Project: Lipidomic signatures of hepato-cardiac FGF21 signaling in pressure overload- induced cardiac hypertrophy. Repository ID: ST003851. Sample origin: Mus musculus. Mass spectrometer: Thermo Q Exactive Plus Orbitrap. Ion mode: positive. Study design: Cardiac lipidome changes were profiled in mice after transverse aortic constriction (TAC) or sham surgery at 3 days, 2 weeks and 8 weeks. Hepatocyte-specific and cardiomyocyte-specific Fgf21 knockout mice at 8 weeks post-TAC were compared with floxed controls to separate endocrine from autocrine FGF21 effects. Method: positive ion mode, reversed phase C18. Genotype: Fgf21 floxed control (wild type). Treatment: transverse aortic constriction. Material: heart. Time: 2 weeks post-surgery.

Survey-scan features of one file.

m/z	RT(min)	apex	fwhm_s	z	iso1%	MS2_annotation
840.6846	14.80	2.7e7	8	1	64
467.3145	14.80	1.2e7	6	-	-
855.6848	14.80	1.2e7	6	1	43
399.2520	14.80	1.1e7	6	-	-
535.3774	14.80	1.1e7	6	-	-
603.4398	14.80	1.0e7	6	-	-
713.5496	14.80	9.4e6	6	-	-
645.4873	14.80	9.1e6	6	1	58
840.6674	14.80	8.6e6	8	1	38
854.6829	14.80	8.4e6	6	-	-
577.4242	14.80	8.1e6	6	-	-
441.2989	14.80	7.6e6	6	-	-	C28H41O4+
839.6644	14.80	7.1e6	8	-	-
853.6806	14.80	7.1e6	6	-	-
896.7475	14.80	6.7e6	8	1	65
882.7320	14.80	6.5e6	8	1	61
671.5025	14.80	5.3e6	6	1	45
237.1115	14.80	5.0e6	6	-	-	C13H17O4+
331.1894	14.80	4.8e6	6	-	-	C20H27O4+
868.7161	14.80	4.5e6	8	1	58
597.4877	14.80	3.2e6	10	1	41
1464.9874	14.80	3.0e6	10	1	91
263.1271	14.80	2.7e6	6	-	-
763.6015	14.80	2.4e6	6	-	-
1447.9611	14.80	2.1e6	8	1	91
826.6683	14.80	2.1e6	8	1	62
647.5033	14.86	8.5e7	8	1	46
1497.9768	14.86	1.3e7	8	1	61
664.6592	14.90	2.3e6	6	-	-	Cer 43:1;O2, C43H85NO3 [M+H]+
673.5182	14.90	2.0e6	8	1	43
623.5030	14.93	9.2e6	8	1	46
1491.0028	14.93	8.5e6	8	1	84
1473.9741	14.93	5.3e6	11	1	88
966.7523	14.97	8.0e6	9	1	68	TG 60:13, C63H96O6 [M+NH4]+
573.4873	14.97	6.2e6	8	1	41
1440.9882	14.97	5.8e6	8	1	91
1423.9613	14.97	4.3e6	8	1	79
599.5026	15.00	3.0e8	9	1	44
1467.0030	15.00	1.4e8	9	1	88
1449.9770	15.00	9.0e7	9	1	89
1042.7833	15.00	6.7e6	8	1	80
617.5116	15.00	2.6e6	9	1	45
337.2724	15.00	2.4e6	11	1	21
1471.9562	15.00	2.2e6	9	1	90
916.7368	15.04	5.9e6	9	1	65
882.7317	15.07	3.6e7	9	-	-
942.7527	15.07	3.1e7	6	1	70
625.5183	15.07	1.8e7	9	1	43
1493.0173	15.07	1.4e7	11	1	76
1475.9907	15.07	1.0e7	11	1	90
649.5194	15.07	5.4e6	11	1	58
942.7310	15.07	5.0e6	6	1	78
984.8010	15.07	4.2e6	6	1	70
1012.8305	15.07	3.9e6	6	1	64
197.0803	15.07	2.4e6	11	-	-	C10H13O4+
738.6596	15.07	2.2e6	9	-	-
1499.9900	15.07	2.2e6	11	-	-
992.7654	15.11	8.7e7	9	1	65	TG 62:14, C65H98O6 [M+NH4]+
1034.8162	15.11	1.1e7	13	1	80
1062.8465	15.11	8.2e6	9	1	81
764.6757	15.11	6.7e6	9	1	46
1020.7982	15.11	6.6e6	13	1	75
1018.7843	15.14	5.5e6	9	1	73
790.6913	15.14	4.1e6	9	1	54	TG 46:3, C49H88O6 [M+NH4]+
816.7066	15.18	8.8e6	8	1	55
623.5025	15.18	3.4e6	15	-	-
573.4871	15.18	2.8e6	8	-	-
601.5168	15.22	9.9e7	11	1	39
1469.0187	15.22	8.8e7	11	1	89
1451.9923	15.22	5.3e7	11	1	91
918.7531	15.22	2.9e7	15	1	62
918.7316	15.22	4.9e6	13	1	70
960.8004	15.22	4.1e6	13	1	71
1443.0039	15.22	4.1e6	8	1	93
840.7065	15.22	3.0e6	6	1	54	TG 50:6, C53H90O6 [M+NH4]+
1425.9771	15.22	2.8e6	8	1	79
575.5027	15.22	2.6e6	11	1	39
968.7681	15.25	4.6e7	8	1	70	TG 60:12, C63H98O6 [M+NH4]+
994.7836	15.25	3.9e7	6	1	72
627.5338	15.25	1.5e7	11	1	43
842.7226	15.25	1.5e7	8	1	55	TG 50:5, C53H92O6 [M+NH4]+
968.7457	15.25	7.0e6	8	1	78
1010.8160	15.25	5.7e6	8	1	74
994.7579	15.25	5.1e6	13	1	73
1036.8317	15.25	5.1e6	6	1	73
1044.7993	15.25	4.2e6	6	1	73
1038.8455	15.25	4.1e6	8	1	69
1064.8620	15.25	3.5e6	6	1	85
866.7223	15.25	2.8e6	21	1	64	TG 52:7, C55H92O6 [M+NH4]+
623.0005	15.25	2.3e6	6	-	-
884.7695	15.25	2.2e6	8	1	69
1023.8171	15.25	2.0e6	13	-	-
1078.8750	15.25	2.0e6	13	1	70
892.7380	15.28	2.7e7	8	1	61	TG 54:8, C57H94O6 [M+NH4]+
868.7384	15.28	2.6e7	8	1	60
1478.0066	15.28	1.0e7	8	1	89
1495.0331	15.28	9.8e6	8	1	72
910.7852	15.28	4.2e6	8	1	67
934.7848	15.28	4.1e6	8	1	67
892.7185	15.28	3.7e6	8	1	82
894.7488	15.32	8.4e7	9	1	54
945.7518	15.32	2.5e7	8	-	-
936.8014	15.32	1.0e7	9	1	62
895.7369	15.32	7.1e6	6	-	-
978.8463	15.32	5.2e6	6	1	67
1020.7998	15.32	4.3e6	13	1	79	C67H102O6 [M+NH4]+
944.7646	15.36	2.6e8	8	1	59	TG 58:10, C61H98O6 [M+NH4]+
986.8157	15.36	1.9e7	6	1	71
1014.8465	15.36	1.6e7	6	1	75
1028.8623	15.36	9.9e6	6	1	72
973.8016	15.36	6.9e6	8	-	-
1000.8303	15.36	3.0e6	8	1	70
987.7935	15.36	2.2e6	6	-	-
985.7973	15.36	2.0e6	9	-	-
968.7688	15.39	7.3e7	8	1	64
880.7162	15.39	7.2e7	6	1	68
994.7840	15.39	4.4e7	8	1	74	TG 62:13, C65H100O6 [M+NH4]+
863.6911	15.39	4.2e7	6	1	65
922.7598	15.39	8.6e6	10	1	72
881.7026	15.39	6.2e6	6	-	-
994.7602	15.39	6.1e6	8	1	85
1010.8158	15.39	5.4e6	10	1	84
944.7463	15.39	4.0e6	13	-	-
1038.8471	15.39	3.7e6	14	1	69
951.7985	15.39	3.1e6	6	1	35
1036.8319	15.39	3.0e6	6	1	81
1052.8626	15.39	2.6e6	17	1	77
964.8098	15.39	2.3e6	8	-	-
766.6918	15.42	9.6e6	8	-	-	TG 44:1, C47H88O6 [M+NH4]+
740.6760	15.42	2.3e6	12	-	-
601.5187	15.46	6.7e7	8	1	45
1471.0345	15.46	3.0e7	8	1	85
792.7075	15.46	2.8e7	8	1	52
1454.0083	15.46	1.9e7	8	1	86
947.7661	15.46	1.1e7	6	-	-
988.8322	15.46	8.9e6	6	1	76
1016.8623	15.46	7.2e6	6	1	69
921.7505	15.46	6.6e6	18	-	-
906.7541	15.46	4.5e6	8	1	64	TG 55:8, C58H96O6 [M+NH4]+
1030.8782	15.46	4.2e6	6	1	75
1445.0195	15.46	3.9e6	8	1	85
975.8180	15.46	3.5e6	10	1	53
575.5028	15.46	3.3e6	8	1	39
1427.9927	15.46	2.4e6	8	1	87
818.7231	15.49	3.2e7	8	1	53
996.7994	15.49	2.8e7	8	1	70
962.8160	15.49	9.4e6	8	1	67
990.8467	15.49	7.2e6	8	1	68
1480.0229	15.49	6.0e6	8	1	92
996.7751	15.49	4.7e6	8	1	77
1004.8628	15.49	4.1e6	8	1	77
860.7699	15.49	4.0e6	8	1	60
779.1079	15.49	3.7e6	6	-	-
1497.0497	15.49	3.5e6	8	1	72
629.5503	15.49	3.1e6	10	1	40
932.7692	15.49	2.6e6	8	1	71	C60H102NO6+
902.8167	15.49	2.0e6	8	1	54	C57H108NO6+
844.7378	15.53	8.1e7	8	1	54	TG 50:4, C53H94O6 [M+NH4]+
944.7688	15.53	3.2e7	8	1	68	TG 58:10, C61H98O6 [M+NH4]+
971.7871	15.53	2.9e7	12	-	-
886.7852	15.53	9.3e6	8	1	63
914.8160	15.53	8.7e6	12	1	59
970.7613	15.53	8.0e6	6	1	85
928.8317	15.53	4.6e6	8	1	59
945.7487	15.53	4.0e6	6	-	-
1014.8464	15.53	2.6e6	8	-	-
868.7388	15.56	1.8e7	6	1	58
912.7999	15.56	6.8e6	10	1	65
894.7332	15.56	2.3e6	23	-	-
910.7830	15.56	2.2e6	6	1	71
896.7629	15.59	5.3e8	8	1	46
870.7538	15.59	1.1e8	10	1	60
966.8463	15.59	3.4e7	8	1	64
938.8156	15.59	2.8e7	6	1	61
980.8622	15.59	1.6e7	8	-	-
925.8012	15.59	8.7e6	8	-	-
920.7467	15.59	8.1e6	18	-	-
938.7924	15.59	5.1e6	8	1	58
952.8309	15.59	5.0e6	6	1	78
967.8246	15.59	5.0e6	8	1	40
899.7580	15.59	4.1e6	6	-	-
937.7971	15.59	4.1e6	8	-	-
637.0165	15.59	3.1e6	6	-	-
980.8357	15.59	3.0e6	8	1	70
969.8580	15.59	1.8e6	8	-	-
946.7773	15.63	3.3e8	8	1	33
920.7677	15.63	2.9e8	8	1	61
1016.8623	15.63	1.8e7	8	1	75
990.8467	15.63	1.7e7	12	1	64
962.8153	15.63	1.4e7	8	1	70
988.8317	15.63	1.3e7	8	1	73
1030.8779	15.63	8.9e6	8	1	67
1004.8624	15.63	7.8e6	8	1	71
951.7395	15.63	2.7e6	8	1	70
1002.8471	15.63	2.6e6	8	1	63
961.7963	15.63	2.5e6	8	-	-
988.8074	15.63	2.5e6	12	1	69
925.7245	15.63	2.4e6	6	1	64
972.7993	15.66	2.7e7	10	1	71	TG 60:10, C63H102O6 [M+NH4]+
577.5186	15.66	4.4e6	10	1	35	C37H69O4+
